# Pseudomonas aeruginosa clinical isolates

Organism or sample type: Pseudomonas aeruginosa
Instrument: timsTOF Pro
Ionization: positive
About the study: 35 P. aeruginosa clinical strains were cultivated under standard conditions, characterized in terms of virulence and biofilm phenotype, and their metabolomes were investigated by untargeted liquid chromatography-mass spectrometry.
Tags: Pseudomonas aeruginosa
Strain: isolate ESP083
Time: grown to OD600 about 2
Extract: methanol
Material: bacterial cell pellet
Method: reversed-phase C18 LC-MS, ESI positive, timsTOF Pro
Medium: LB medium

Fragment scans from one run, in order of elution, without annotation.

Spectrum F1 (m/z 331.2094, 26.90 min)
TOP at m/z 331.210.
HIGH at m/z 300.161.
MID at m/z 285.139	299.153	208.112	157.085	109.108	171.105	158.100	258.128	315.181	194.111.
LOW at m/z 301.178	115.053.

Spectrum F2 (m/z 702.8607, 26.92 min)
TOP at m/z 226.951.
HIGH at m/z 90.978.
MID at m/z 700.555	700.675	362.930	184.114	162.051	158.965	227.956.
LOW at m/z 274.168	700.499	132.987	109.101	180.964.

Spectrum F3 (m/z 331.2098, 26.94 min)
TOP at m/z 331.211.
MID at m/z 133.102	171.106	240.273	158.095	220.175	107.084	157.087	170.098	103.014	196.114	238.159	273.138	301.170.

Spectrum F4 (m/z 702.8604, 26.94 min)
TOP at m/z 226.952.
HIGH at m/z 90.977.
MID at m/z 158.965	700.670	362.928.
LOW at m/z 294.953	156.955	254.099	700.552	107.085	341.260	294.938	265.172	397.236.

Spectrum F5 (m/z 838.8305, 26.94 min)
TOP at m/z 90.977	226.952.
HIGH at m/z 430.915	362.927.
MID at m/z 174.129	158.962	836.790	294.943	498.906	97.024	59.066	428.905	70.041	265.969.

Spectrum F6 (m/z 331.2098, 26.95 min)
TOP at m/z 331.209.
MID at m/z 90.977	300.173	300.148	144.080	158.096	269.247.
LOW at m/z 316.194	238.159	134.095	229.112	285.139	286.151	159.099.

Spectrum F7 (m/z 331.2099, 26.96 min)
TOP at m/z 331.211.
MID at m/z 194.113	171.103	158.098	91.055	302.193	315.206	170.094	288.203	184.117	247.128	215.121	317.192	139.072.

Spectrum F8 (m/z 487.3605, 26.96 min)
TOP at m/z 487.359.
MID at m/z 194.117	165.116	158.964	207.096	191.120	274.159.
LOW at m/z 174.131	205.090	81.021	210.107	346.220	332.153	470.370.

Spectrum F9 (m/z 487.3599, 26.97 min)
TOP at m/z 487.360.
MID at m/z 165.113	194.115	158.965	80.949	81.018	195.117	205.093	485.485.
LOW at m/z 189.109	216.919	191.076	197.114	176.066.

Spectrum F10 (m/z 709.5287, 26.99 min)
TOP at m/z 709.529.
MID at m/z 707.488	707.722	226.954	707.625	132.990	232.095	59.049.
LOW at m/z 621.272	387.230	266.964	271.156	245.075	526.291.

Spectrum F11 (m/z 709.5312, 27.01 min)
TOP at m/z 709.530.
MID at m/z 57.070	707.723	707.497.
LOW at m/z 209.102	158.100	369.242	367.251	174.129	301.211	670.600	194.050	661.950	572.286.

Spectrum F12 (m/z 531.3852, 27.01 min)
TOP at m/z 531.387.
MID at m/z 90.976	226.955	158.965	252.083	318.205	108.079	101.071	292.200	319.135	348.270	224.153	238.161	145.088.

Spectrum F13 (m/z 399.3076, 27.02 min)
TOP at m/z 399.308.
MID at m/z 81.019	90.975	94.027	194.125	158.962	199.133	332.155	195.117	108.045	129.988	137.078	242.076	105.071.

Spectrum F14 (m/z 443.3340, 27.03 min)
TOP at m/z 443.334.
MID at m/z 101.071	174.129	158.963	97.063	246.108	404.718	119.085	58.075	90.978	186.127	214.101.
LOW at m/z 121.086	160.112.

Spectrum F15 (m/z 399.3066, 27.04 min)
TOP at m/z 399.309.
HIGH at m/z 81.018.
MID at m/z 67.007	77.039	157.087	165.114.
LOW at m/z 90.977	194.114	198.125	175.129	94.026	128.953	135.004	197.976.

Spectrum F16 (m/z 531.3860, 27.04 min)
TOP at m/z 531.386.
MID at m/z 90.977	226.950	210.080	133.084	194.120.
LOW at m/z 198.130	211.138	529.582	192.101	213.153	287.151	529.290	132.985.

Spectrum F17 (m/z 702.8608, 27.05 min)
TOP at m/z 226.952	90.977.
MID at m/z 294.938	91.980	158.964	700.556	700.672	161.016	227.954	197.112.
LOW at m/z 283.226	310.248	157.067	67.016.

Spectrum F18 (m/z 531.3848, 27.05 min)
TOP at m/z 531.387.
MID at m/z 489.414	235.141.
LOW at m/z 524.887	210.146	203.931	84.080	118.063	158.104	244.212	406.343	208.109	261.142	348.267.

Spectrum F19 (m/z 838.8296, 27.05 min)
TOP at m/z 90.977	226.951.
HIGH at m/z 430.915	362.925.
MID at m/z 158.965	831.323	120.988	174.127	135.004	294.939	129.987	719.688	194.114	296.991.

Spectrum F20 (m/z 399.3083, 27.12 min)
TOP at m/z 399.308.
MID at m/z 150.094	57.070	136.077	94.031	166.126	59.060	130.063	265.139	275.063	371.308	160.076	123.062	189.106.

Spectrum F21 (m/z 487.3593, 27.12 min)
TOP at m/z 487.360.
HIGH at m/z 165.111.
MID at m/z 194.119	226.952	216.925	225.149	90.979	94.027	149.131	275.161	278.190.
LOW at m/z 148.962	187.088	177.053.

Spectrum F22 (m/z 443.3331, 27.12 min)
TOP at m/z 443.335.
MID at m/z 59.061	55.052	81.071	72.080	370.234	231.085.
LOW at m/z 157.087	275.203	172.126	401.282	98.988	403.241	413.346.

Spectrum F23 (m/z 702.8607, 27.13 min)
TOP at m/z 226.952.
HIGH at m/z 90.977.
MID at m/z 158.964	362.928	156.954	700.552.
LOW at m/z 294.937	700.664	654.031	160.112	177.113	298.026.

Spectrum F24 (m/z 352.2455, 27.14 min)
TOP at m/z 81.018.
HIGH at m/z 194.116	94.026.
MID at m/z 136.074	210.111	165.114	150.090	82.022	195.119	195.105	95.034	211.113	237.108	90.979.

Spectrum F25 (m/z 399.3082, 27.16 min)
TOP at m/z 399.307.
MID at m/z 81.019	370.339	124.074	194.117	356.226	367.179	326.182	208.129	108.040	211.117	331.108	102.133	150.089.

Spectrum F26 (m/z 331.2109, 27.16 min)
TOP at m/z 331.209.
MID at m/z 208.110	158.096	222.130	171.110	81.072	191.070	107.085	128.954	144.083	195.116	209.118	212.241	245.114.

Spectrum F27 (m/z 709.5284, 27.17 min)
TOP at m/z 709.529.
MID at m/z 707.488	707.996	707.725	164.032	684.247	469.366	575.405	101.070	255.074	621.412	485.388	189.108	233.093.

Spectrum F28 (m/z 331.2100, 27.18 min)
TOP at m/z 331.210.
MID at m/z 158.095	296.334	194.117	91.054	128.955	123.069	231.206	258.125	71.038	209.131	107.072	286.148	300.159.

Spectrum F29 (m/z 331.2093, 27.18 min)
TOP at m/z 331.210.
MID at m/z 158.095	258.130	89.108	185.121	263.124	98.983	299.158	151.148	264.126	265.102	270.114	145.029	246.129.

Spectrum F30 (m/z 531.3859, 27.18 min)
TOP at m/z 531.386.
MID at m/z 158.968	90.977	226.950	68.058	406.353	186.110	175.031	196.114	488.419	529.391	192.952	468.292	143.075.

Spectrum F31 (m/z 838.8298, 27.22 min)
TOP at m/z 90.977	226.951.
HIGH at m/z 362.926	158.966	294.940.
MID at m/z 430.911	836.741	226.930	371.153	508.410	368.887	134.099	176.140	702.594.

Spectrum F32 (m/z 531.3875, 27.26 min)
TOP at m/z 531.389.
MID at m/z 90.977	320.235	268.207	226.951	307.155	158.978	174.127	197.094	395.287	158.963	122.923	222.128	492.423.

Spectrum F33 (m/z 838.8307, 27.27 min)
TOP at m/z 90.977	226.952.
MID at m/z 158.963	362.926	156.953	430.915	294.939	59.046	227.954	836.605	292.929	345.168	164.986	431.915.

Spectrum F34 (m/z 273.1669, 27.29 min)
TOP at m/z 273.167.
MID at m/z 143.090	132.061	118.971	111.080	172.985	226.161	62.928	130.967	216.174	146.062	237.060	173.080.

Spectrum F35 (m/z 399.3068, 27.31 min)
TOP at m/z 399.309.
MID at m/z 81.018	194.116	69.068	158.963	165.113	195.113	94.028	69.044	136.071	258.135	81.069	109.050	101.071.

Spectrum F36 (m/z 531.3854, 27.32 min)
TOP at m/z 531.387.
MID at m/z 226.952	275.153	90.976	90.061	135.004	529.846	523.760	203.082	132.983	83.084	462.396	198.129	390.277.

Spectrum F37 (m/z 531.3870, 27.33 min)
TOP at m/z 531.386.
MID at m/z 90.977	101.075	242.190	158.100	529.332	198.957.
LOW at m/z 187.084	210.093	120.083	417.215	201.110	289.274	529.460.

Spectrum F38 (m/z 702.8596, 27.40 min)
TOP at m/z 226.952.
HIGH at m/z 90.977.
MID at m/z 158.964	292.929	156.955	227.955	362.927	430.913	294.939.

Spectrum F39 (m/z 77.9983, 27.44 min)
TOP at m/z 76.485	71.487.
HIGH at m/z 63.997	66.490	72.937	77.999	56.965	68.992.
MID at m/z 57.934	56.933.

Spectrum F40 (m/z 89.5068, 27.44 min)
TOP at m/z 55.934.
HIGH at m/z 57.934	81.937.
MID at m/z 72.937	59.930	80.940.
LOW at m/z 53.938	79.943	54.937.

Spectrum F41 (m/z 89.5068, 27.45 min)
TOP at m/z 55.934.
HIGH at m/z 57.934	81.937	59.930	72.937.
MID at m/z 71.929	53.939	54.937.
LOW at m/z 80.941	85.939	70.942	69.938.

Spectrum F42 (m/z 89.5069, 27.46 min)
TOP at m/z 82.996	77.998	55.934.
HIGH at m/z 68.993	72.936.
MID at m/z 81.937	87.003	57.934	78.999	83.995	71.928	84.992	75.988	76.987.

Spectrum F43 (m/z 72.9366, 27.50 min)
TOP at m/z 72.937	60.510.
HIGH at m/z 55.513	67.021	49.987.
MID at m/z 50.516	62.523	53.019	69.515	62.024	49.522	67.736.

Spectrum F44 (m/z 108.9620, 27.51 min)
TOP at m/z 77.998	82.996	97.000.
HIGH at m/z 68.994	81.937	99.949.
MID at m/z 87.004	67.934	72.937	67.995	55.934	86.005	90.011	73.933.

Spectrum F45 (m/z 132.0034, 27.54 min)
TOP at m/z 90.903	60.986	88.992.
HIGH at m/z 62.981	55.935	57.933.
MID at m/z 78.996	61.927	72.937	92.901	62.931	83.928	55.053	56.049.

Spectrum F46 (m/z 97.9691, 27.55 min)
TOP at m/z 82.996	77.999.
HIGH at m/z 77.020	55.934.
MID at m/z 87.003	56.942	63.017	72.023	72.936	81.938	69.021	81.999	57.933	88.951.

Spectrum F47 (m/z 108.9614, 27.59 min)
TOP at m/z 82.996	77.998.
HIGH at m/z 87.004	55.934	68.992.
MID at m/z 81.936	99.949	76.002	67.935	77.000	90.988	96.001	72.938	81.945.

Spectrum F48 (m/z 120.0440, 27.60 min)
TOP at m/z 55.934.
HIGH at m/z 109.944	99.949	72.082	81.936.
MID at m/z 67.934	72.937	60.985	60.974	88.992	108.978	51.940	68.048	78.985.

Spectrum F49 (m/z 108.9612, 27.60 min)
TOP at m/z 82.996	77.998.
HIGH at m/z 68.993	55.934.
MID at m/z 81.937	87.003	72.936	96.999	71.930	77.002	80.994	96.009	99.947	70.989.

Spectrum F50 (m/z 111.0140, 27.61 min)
TOP at m/z 77.998	82.997	78.999.
HIGH at m/z 97.992	87.004	57.934	98.997	97.998	68.993	83.998.
MID at m/z 84.993	55.933	88.004	95.004.

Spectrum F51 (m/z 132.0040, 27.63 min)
TOP at m/z 60.986	88.992	62.982.
HIGH at m/z 78.997.
MID at m/z 46.986	118.995	55.934	80.992	90.903	55.017	67.933	57.935	91.042	77.943.

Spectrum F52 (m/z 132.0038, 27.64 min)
TOP at m/z 88.992	60.986.
HIGH at m/z 62.981	55.934.
MID at m/z 90.903	56.050	90.987	91.052	118.994	117.000	46.986	57.057	59.930	69.932.

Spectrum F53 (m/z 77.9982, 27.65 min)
TOP at m/z 63.997.
HIGH at m/z 61.010.
MID at m/z 46.994	77.999	62.990	72.936	55.934	69.985	48.973	57.934	62.018	76.486	61.985	68.992.

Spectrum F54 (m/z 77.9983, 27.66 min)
TOP at m/z 63.997.
MID at m/z 61.011	72.936	71.511.
LOW at m/z 47.965	76.485	51.023	71.489	62.017	46.996.

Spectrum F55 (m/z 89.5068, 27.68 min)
TOP at m/z 82.996	68.993	81.937	55.935.
HIGH at m/z 77.998	72.936.
MID at m/z 84.001	61.009	71.929	88.004	57.933	75.990	76.985	56.934.

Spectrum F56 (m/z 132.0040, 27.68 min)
TOP at m/z 60.986	90.989.
HIGH at m/z 88.992	62.981	78.997	118.994.
MID at m/z 55.935	72.936	56.048	67.987	80.996	69.067	51.940	57.934.

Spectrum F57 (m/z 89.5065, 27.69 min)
TOP at m/z 77.998	82.996	87.004	81.937.
HIGH at m/z 55.934	68.993.
MID at m/z 83.997	72.937	76.985	71.928	75.988	81.108	80.940.
LOW at m/z 57.934.

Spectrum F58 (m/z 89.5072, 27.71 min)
TOP at m/z 55.934	81.936.
HIGH at m/z 72.936	57.934.
MID at m/z 59.929	54.937.
LOW at m/z 53.938	56.934.

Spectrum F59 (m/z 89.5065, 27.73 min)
TOP at m/z 77.998	55.934	82.996	81.937.
HIGH at m/z 68.993	57.933.
MID at m/z 71.928	72.937	87.005	81.999	84.993	75.010	83.995	72.991.

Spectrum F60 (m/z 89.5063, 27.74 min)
TOP at m/z 55.934.
HIGH at m/z 81.937	57.934.
MID at m/z 72.937	71.929	53.939	67.951.
LOW at m/z 45.979	72.944	62.928	68.950	54.937	82.938.
